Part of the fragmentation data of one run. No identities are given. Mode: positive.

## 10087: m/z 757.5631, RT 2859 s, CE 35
strong (>30%): 478.518 496.242 500.521
medium (5-30%): 479.407 489.227 497.185 501.397 527.368 545.511 573.588

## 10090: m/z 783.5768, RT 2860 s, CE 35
strong (>30%): 502.316 520.418
medium (5-30%): 445.881 477.543 503.474 521.410 611.557 642.255
weak (<5%): 688.063 723.364

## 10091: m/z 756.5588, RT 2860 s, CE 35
strong (>30%): 478.203 496.408 500.361 525.246 568.540 741.331
medium (5-30%): 545.438 611.381 615.180 661.883

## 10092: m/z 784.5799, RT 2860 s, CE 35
strong (>30%): 502.118 503.304 521.331 643.385 766.564
medium (5-30%): 477.216 520.392 522.251 655.792 712.484

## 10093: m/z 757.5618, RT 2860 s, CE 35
strong (>30%): 496.313 500.402 518.441 730.881
medium (5-30%): 267.040 438.360 478.462 497.367 533.396 740.232

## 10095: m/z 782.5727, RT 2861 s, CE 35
strong (>30%): 502.460 520.129
medium (5-30%): 337.358 443.134 520.759 606.261 722.432 764.268

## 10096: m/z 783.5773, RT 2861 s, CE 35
strong (>30%): 502.386 520.277
medium (5-30%): 503.438 599.595 733.299
weak (<5%): 521.616

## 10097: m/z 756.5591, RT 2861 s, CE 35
strong (>30%): 478.427 496.370 500.332
medium (5-30%): 544.604 545.477 559.090 559.704 577.300 739.851 743.060

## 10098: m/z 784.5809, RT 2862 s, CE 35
strong (>30%): 504.507 563.928 643.442 741.138 766.294
medium (5-30%): 477.453 503.678 522.579 575.380 588.822

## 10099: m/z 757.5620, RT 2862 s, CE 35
strong (>30%): 478.477 496.229 500.349
medium (5-30%): 380.118 501.384 574.531 616.482 682.735 730.641 740.091

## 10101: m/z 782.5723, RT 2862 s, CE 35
strong (>30%): 502.283 520.308
medium (5-30%): 430.387 443.419 469.468 613.627 641.328 681.772 764.582
weak (<5%): 599.954

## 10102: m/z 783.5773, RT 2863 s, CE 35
strong (>30%): 502.271 503.478 520.351
medium (5-30%): 450.525 478.496 500.372 521.445 558.381 599.724
weak (<5%): 458.379

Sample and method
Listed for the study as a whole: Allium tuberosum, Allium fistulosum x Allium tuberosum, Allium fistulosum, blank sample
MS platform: LTQ-FT (Thermo Fisher Scientific)
This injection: organism: Allium fistulosum x Allium tuberosum; cultivar: Nakamidori; tissue: leaf
Dataset: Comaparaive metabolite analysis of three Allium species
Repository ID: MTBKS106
